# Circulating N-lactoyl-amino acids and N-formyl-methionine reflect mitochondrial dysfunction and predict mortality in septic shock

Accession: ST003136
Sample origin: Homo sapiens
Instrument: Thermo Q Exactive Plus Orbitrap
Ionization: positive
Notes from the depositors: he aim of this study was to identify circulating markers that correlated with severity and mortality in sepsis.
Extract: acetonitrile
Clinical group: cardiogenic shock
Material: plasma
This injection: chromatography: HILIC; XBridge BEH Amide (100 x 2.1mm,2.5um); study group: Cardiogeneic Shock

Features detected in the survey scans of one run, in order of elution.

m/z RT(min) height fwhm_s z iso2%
967.885 6.16 3.3e5 9 - -
378.921 6.16 2.8e5 17 - -
926.883 6.16 2.8e5 18 - -
862.421 6.16 2.6e5 20 - -
269.987 6.16 2.1e5 13 - -
874.403 6.16 2.1e5 5 - -
481.915 6.16 2.1e5 9 - -
730.892 6.16 2.0e5 6 - -
656.913 6.18 7.2e5 18 2 -
278.944 6.18 3.5e5 33 - -
698.416 6.18 3.0e5 14 - -
268.936 6.18 2.1e5 13 - -
269.052 6.18 2.0e5 15 - -
128.937 6.18 1.7e5 18 - -
688.958 6.18 1.7e5 12 - -
906.971 6.18 1.4e5 6 - -
128.958 6.20 9.5e5 35 - -
972.945 6.20 8.7e5 9 1 -
738.917 6.20 8.5e5 21 - -
586.891 6.20 8.4e5 18 - -
592.452 6.20 8.0e5 9 - -
854.999 6.20 6.8e5 6 - -
742.967 6.20 5.2e5 29 - -
269.145 6.20 5.0e5 8 - -
333.956 6.20 4.3e5 12 - -
251.952 6.20 4.3e5 20 - -
879.462 6.20 4.1e5 8 - -
187.080 6.20 3.1e5 9 - -
950.960 6.20 2.9e5 9 - -
844.880 6.20 2.9e5 16 - -
949.484 6.20 2.8e5 6 - -
463.886 6.20 2.6e5 16 - -
978.002 6.20 2.5e5 6 - -
973.446 6.20 2.0e5 17 2 -
952.940 6.20 1.9e5 9 - -
199.990 6.20 1.9e5 16 - -
915.403 6.20 1.3e5 8 - -
427.945 6.20 1.2e5 12 - -
837.960 6.22 9.9e5 9 2 -
128.957 6.22 9.6e5 31 - -
813.998 6.22 9.5e5 6 2 -
703.476 6.22 9.1e5 7 - -
650.494 6.22 8.1e5 6 - -
907.982 6.22 7.8e5 6 2 -
674.455 6.22 7.6e5 9 2 -
270.977 6.22 7.6e5 33 - -
786.954 6.22 7.4e5 9 - -
960.964 6.22 7.1e5 8 - -
510.449 6.22 6.7e5 9 2 -
744.477 6.22 6.5e5 7 - -
518.966 6.22 6.5e5 32 - -
797.459 6.22 6.4e5 8 2 -
432.973 6.22 6.2e5 10 - -
867.482 6.22 6.2e5 6 2 -
602.922 6.22 6.1e5 18 - -
802.018 6.22 6.1e5 6 - -
269.022 6.22 5.3e5 33 - -
943.924 6.22 5.3e5 9 - -
78.107 6.22 4.8e5 8 - -
984.924 6.22 4.8e5 8 - -
873.901 6.22 4.7e5 12 - -
686.435 6.22 4.5e5 9 2 -
638.012 6.22 4.3e5 9 - -
773.498 6.22 4.2e5 7 - -
850.441 6.22 3.9e5 9 - -
996.904 6.22 3.9e5 5 - -
809.440 6.22 3.8e5 9 2 -
251.983 6.22 3.5e5 31 - -
212.972 6.22 3.5e5 33 - -
481.428 6.22 3.4e5 7 - -
937.001 6.22 3.1e5 7 - -
884.019 6.22 2.8e5 7 - -
824.969 6.22 2.7e5 7 - -
966.021 6.22 2.7e5 6 - -
896.503 6.22 2.5e5 6 - -
169.980 6.22 2.4e5 33 - -
761.518 6.22 2.3e5 5 - -
546.955 6.22 2.3e5 7 - -
93.667 6.22 2.0e5 6 - -
96.329 6.22 1.7e5 5 - -
108.249 6.22 1.5e5 6 - -
123.003 6.22 1.3e5 10 - -
662.475 6.24 8.5e5 7 2 -
697.915 6.24 8.5e5 16 - -
615.911 6.24 8.3e5 12 - -
704.953 6.24 8.1e5 12 - -
919.963 6.24 7.8e5 8 - -
492.907 6.24 7.1e5 18 - -
75.444 6.24 6.6e5 8 - -
732.497 6.24 6.3e5 7 - -
720.014 6.24 6.3e5 6 - -
785.479 6.24 6.2e5 7 - -
691.495 6.24 6.2e5 8 - -
896.002 6.24 5.9e5 7 - -
551.451 6.24 5.7e5 18 - -
902.922 6.24 5.3e5 9 - -
727.436 6.24 4.9e5 9 - -
826.480 6.24 4.6e5 7 2 -
768.438 6.24 4.1e5 9 - -
563.431 6.24 3.7e5 17 - -
920.463 6.24 3.6e5 8 - -
469.448 6.24 3.6e5 12 - -
87.218 6.24 3.4e5 6 - -
624.929 6.24 3.4e5 13 - -
564.909 6.24 3.3e5 7 - -
582.995 6.24 3.0e5 9 - -
524.953 6.24 2.5e5 15 - -
482.906 6.24 2.3e5 20 - -
360.946 6.24 2.3e5 32 - -
780.419 6.24 2.2e5 17 - -
354.009 6.24 2.1e5 14 - -
71.657 6.24 1.9e5 9 - -
505.982 6.24 1.5e5 6 - -
668.893 6.26 9.2e5 20 - -
750.896 6.26 9.1e5 20 - -
533.909 6.26 8.5e5 18 - -
520.919 6.26 8.3e5 18 - -
820.919 6.26 6.8e5 17 1 -
646.912 6.26 6.3e5 10 - -
574.910 6.26 6.2e5 21 - -
728.914 6.26 5.3e5 15 - -
645.434 6.26 4.6e5 29 - -
460.924 6.26 4.5e5 16 - -
542.927 6.26 4.3e5 10 - -
545.889 6.26 4.3e5 17 - -
684.924 6.26 4.2e5 18 - -
294.938 6.26 3.8e5 23 - -
810.916 6.26 3.5e5 24 - -
955.903 6.26 2.8e5 8 2 -
451.905 6.26 2.8e5 13 - -
706.932 6.26 2.7e5 24 - -
766.928 6.26 2.2e5 17 - -
252.953 6.26 2.1e5 14 - -
870.937 6.26 2.0e5 15 - -
520.944 6.26 1.8e5 10 - -
308.990 6.26 1.8e5 21 - -
974.924 6.26 1.6e5 18 - -
504.888 6.28 9.6e5 3 - -
438.916 6.28 8.3e5 22 - -
422.885 6.28 7.3e5 6 - -
356.913 6.28 6.8e5 6 - -
225.034 6.28 5.4e5 6 - -
400.903 6.28 3.2e5 17 - -
340.882 6.28 3.1e5 8 - -
598.872 6.28 2.8e5 7 - -
606.956 6.28 2.2e5 9 - -
106.971 6.28 1.6e5 20 - -
545.019 6.30 8.5e5 3 - -
503.008 6.30 7.2e5 3 1 -
140.068 6.30 6.5e5 6 - -
318.900 6.30 4.2e5 7 - -
568.980 6.30 4.0e5 3 - -
296.918 6.30 2.8e5 9 - -
585.011 6.30 2.8e5 3 - -
219.026 6.30 2.4e5 3 - -
526.970 6.30 2.0e5 5 - -
402.882 6.30 1.7e5 6 - -
443.013 6.32 8.8e5 5 1 15
244.079 6.32 8.1e5 5 - -
192.074 6.32 7.8e5 7 - -
486.977 6.32 7.4e5 5 - -
441.034 6.32 5.9e5 5 - -
539.095 6.32 2.4e5 4 - -
561.076 6.32 1.9e5 4 - -
396.987 6.32 1.4e5 7 - -
200.176 6.32 1.3e5 6 - -
781.027 6.32 1.0e5 5 - -
265.116 6.32 5.6e4 6 - -
271.077 6.32 4.9e4 7 - -
264.119 6.34 8.9e5 6 - -
695.073 6.34 8.3e5 5 1 35
717.055 6.34 6.7e5 6 1 32
739.036 6.34 4.6e5 5 1 39
155.043 6.34 3.6e5 7 - -
353.023 6.34 2.8e5 7 1 30
375.005 6.34 2.8e5 6 - -
151.048 6.34 2.5e5 7 - -
288.119 6.34 1.8e5 7 - -
162.076 6.34 1.6e5 12 - -
285.069 6.34 1.5e5 5 - -
779.028 6.34 1.5e5 6 - -
159.113 6.34 1.4e5 18 - -
260.074 6.34 1.2e5 6 - -
78.765 6.34 1.2e5 5 - -
222.079 6.34 1.1e5 5 - -
197.053 6.34 1.0e5 5 - -
706.064 6.34 1.0e5 5 1 -
367.991 6.34 8.8e4 7 - -
214.032 6.34 8.5e4 5 - -
142.035 6.34 7.3e4 6 - -
729.046 6.34 7.0e4 5 - -
116.107 6.34 6.3e4 23 - -
72.044 6.34 5.2e4 19 - -
259.061 6.34 4.6e4 8 - -
205.086 6.34 4.5e4 19 - -
176.103 6.36 8.5e5 10 1 4
165.051 6.36 3.3e5 11 - -
83.060 6.36 2.6e5 21 - -
262.081 6.36 1.4e5 5 - -
278.124 6.36 1.1e5 5 - -
156.070 6.36 1.0e5 5 - -
132.102 6.36 9.5e4 21 - -
268.101 6.36 9.3e4 5 - -
203.103 6.36 8.6e4 6 - -
271.090 6.36 8.1e4 6 - -
263.087 6.36 7.9e4 5 - -
211.069 6.36 7.8e4 5 - -
266.094 6.36 6.6e4 5 - -
261.108 6.36 6.6e4 7 - -
124.024 6.36 6.3e4 7 - -
219.098 6.36 4.5e4 6 - -
376.142 6.38 8.2e5 8 - -
217.155 6.38 2.7e5 7 - -
146.118 6.38 1.9e5 18 - -
379.149 6.38 1.7e5 7 - -
185.032 6.38 1.4e5 11 - -
324.149 6.38 8.8e4 19 - -
249.119 6.38 7.8e4 7 - -
289.071 6.38 7.4e4 7 - -
264.090 6.38 6.0e4 10 - -
82.052 6.38 5.9e4 12 - -
93.045 6.38 5.8e4 18 - -
261.077 6.38 5.5e4 8 - -
160.080 6.38 5.3e4 7 - -
239.137 6.38 4.2e4 6 - -
224.095 6.38 4.2e4 10 - -
367.121 6.38 4.1e4 6 - -
375.139 6.38 3.6e4 7 - -
318.129 6.40 1.5e5 19 - -
204.123 6.40 8.2e4 21 - -
229.155 6.40 7.0e4 19 - -
96.068 6.40 5.8e4 12 - -
194.033 6.42 2.4e5 9 - -
392.116 6.42 2.3e5 9 - -
157.074 6.42 1.6e5 12 - -
95.060 6.42 1.6e5 12 - -
359.124 6.42 1.5e5 11 1 -
395.117 6.42 1.3e5 10 - -
257.062 6.42 9.9e4 9 - -
430.161 6.42 9.2e4 9 - -
126.103 6.42 7.3e4 13 - -
109.076 6.42 6.7e4 13 - -
112.087 6.42 4.4e4 16 - -
266.124 6.42 3.7e4 9 - -
124.087 6.44 3.9e5 23 - -
144.102 6.44 3.9e5 12 1 -
257.074 6.44 2.7e5 15 - -
125.071 6.44 1.8e5 21 - -
108.056 6.44 1.1e5 19 - -
279.056 6.44 1.0e5 6 - -
153.158 6.44 8.4e4 21 - -
229.130 6.44 4.8e4 14 - -
446.846 6.44 4.7e4 5 - -
245.113 6.44 4.5e4 6 - -
380.900 6.44 3.6e4 5 - -
372.190 6.46 1.0e6 11 - -
88.076 6.46 4.7e5 19 - -
340.882 6.46 1.5e5 7 - -
191.066 6.46 1.4e5 11 - -
371.187 6.46 1.4e5 11 - -
337.153 6.46 1.2e5 11 - -
250.892 6.46 1.1e5 6 - -
399.127 6.46 9.1e4 7 - -
184.920 6.46 7.9e4 6 - -
122.071 6.46 6.3e4 11 - -
301.038 6.46 5.7e4 5 - -
290.884 6.46 5.7e4 6 - -
349.110 6.46 5.2e4 5 - -
175.119 6.46 4.8e4 6 - -
398.923 6.46 4.8e4 5 - -
424.864 6.46 4.6e4 5 - -
288.004 6.46 3.8e4 12 - -
266.923 6.46 3.5e4 6 - -
111.055 6.48 2.7e5 19 - -
188.176 6.48 1.2e5 21 - -
375.098 6.48 4.6e4 7 - -
89.042 6.48 4.5e4 10 - -
346.020 6.50 2.9e5 9 - -
75.055 6.50 2.7e5 11 - -
204.913 6.50 2.4e5 10 - -
286.916 6.50 1.2e5 4 - -
145.097 6.50 1.1e5 7 - -
270.885 6.50 9.8e4 9 - -
368.002 6.50 7.2e4 6 - -
352.888 6.50 6.7e4 6 - -
328.926 6.50 6.7e4 9 - -
365.203 6.52 2.9e5 7 1 -
371.223 6.52 1.6e5 7 - -
182.081 6.52 4.1e4 19 - -
84.044 6.54 7.9e5 22 1 -
102.055 6.54 4.1e5 7 - -
286.103 6.54 2.6e5 7 - -
320.034 6.54 1.8e5 9 - -
217.082 6.54 1.7e5 6 - -
205.082 6.54 1.6e5 7 - -
88.039 6.54 1.4e5 7 - -
109.060 6.54 1.3e5 21 - -
133.061 6.54 1.3e5 19 - -
133.028 6.54 1.2e5 5 - -
305.146 6.54 8.8e4 6 - -
213.087 6.54 7.7e4 5 - -
96.044 6.54 7.7e4 18 - -
497.094 6.54 7.7e4 6 - -
176.066 6.54 6.0e4 9 - -
228.098 6.54 5.6e4 6 - -
120.056 6.54 4.7e4 18 - -
194.102 6.54 4.5e4 9 - -
89.071 6.54 4.4e4 17 - -
214.090 6.54 4.2e4 15 - -
112.051 6.54 4.1e4 16 - -
122.060 6.54 3.8e4 17 - -
143.938 6.54 3.8e4 5 - -
76.039 6.54 3.7e4 17 - -
360.149 6.54 3.7e4 6 - -
275.095 6.54 3.6e4 7 - -
116.071 6.56 9.9e5 21 1 4
382.837 6.56 8.5e5 6 - -
298.052 6.56 8.3e5 9 1 10
132.066 6.56 7.5e5 6 - -
284.870 6.56 5.1e5 7 - -
191.103 6.56 4.3e5 16 - -
183.965 6.56 4.1e5 6 - -
148.060 6.56 3.6e5 21 - -
137.983 6.56 3.4e5 6 - -
502.786 6.56 3.4e5 5 - -
247.092 6.56 3.1e5 6 - -
317.056 6.56 3.1e5 18 1 -
132.077 6.56 2.8e5 17 - -
278.862 6.56 2.8e5 6 - -
404.819 6.56 2.6e5 7 - -
435.016 6.56 2.5e5 7 1 13
135.096 6.56 2.4e5 18 - -
158.912 6.56 2.2e5 7 - -
238.092 6.56 2.1e5 6 - -
104.071 6.56 2.1e5 23 - -
257.932 6.56 2.1e5 5 - -
264.884 6.56 2.0e5 6 - -
456.998 6.56 2.0e5 7 1 -
100.112 6.56 1.9e5 18 - -
194.118 6.56 1.8e5 21 1 -
240.906 6.56 1.8e5 6 - -
398.811 6.56 1.6e5 5 - -
157.061 6.56 1.6e5 20 - -
413.034 6.56 1.5e5 5 - -
106.050 6.56 1.4e5 10 - -
144.934 6.56 1.4e5 7 - -
622.735 6.56 1.4e5 5 - -
192.050 6.56 1.4e5 6 - -
524.768 6.56 1.3e5 6 - -
171.076 6.56 1.3e5 20 - -
384.832 6.56 1.1e5 5 - -
123.055 6.56 1.0e5 23 - -
203.103 6.56 1.0e5 6 - -
497.830 6.56 1.0e5 5 - -
292.102 6.56 1.0e5 5 - -
274.092 6.56 1.0e5 5 - -
309.129 6.56 1.0e5 6 1 48
152.071 6.56 9.9e4 21 - -
377.881 6.56 9.8e4 5 - -
214.032 6.56 9.4e4 7 - -
256.300 6.56 9.3e4 22 - -
90.091 6.56 9.0e4 23 - -
141.066 6.56 8.7e4 19 - -
91.054 6.56 8.6e4 19 - -
128.071 6.56 8.4e4 20 - -
263.124 6.56 8.4e4 6 - -
742.685 6.56 8.1e4 5 - -
518.760 6.56 8.0e4 5 - -
136.062 6.56 7.6e4 21 - -
617.780 6.56 7.6e4 5 - -
337.142 6.56 7.5e4 9 - -
332.145 6.56 7.2e4 18 - -
115.050 6.56 6.7e4 21 - -
172.172 6.56 6.7e4 22 - -
644.717 6.56 6.7e4 5 - -
89.035 6.56 6.6e4 7 - -
576.947 6.56 6.3e4 6 - -
99.067 6.56 6.3e4 16 - -
348.070 6.56 6.2e4 9 - -
764.667 6.56 6.0e4 5 - -
136.076 6.56 6.0e4 23 - -
247.165 6.56 6.0e4 9 - -
758.569 6.56 5.5e4 9 - -
375.187 6.56 5.4e4 6 - -
101.035 6.56 5.3e4 15 - -
138.055 6.56 5.3e4 6 - -
126.055 6.56 5.0e4 18 - -
737.729 6.56 4.8e4 5 - -
126.066 6.56 4.6e4 20 - -
286.865 6.56 4.5e4 6 - -
279.159 6.56 4.3e4 21 - -
172.072 6.56 4.3e4 18 - -
314.146 6.56 4.3e4 9 - -
250.988 6.56 4.2e4 7 - -
243.134 6.56 4.1e4 6 - -
554.965 6.56 4.0e4 6 - -
696.896 6.56 4.0e4 5 - -
638.709 6.56 3.9e4 5 - -
674.914 6.56 3.9e4 5 - -
188.092 6.56 3.8e4 6 - -
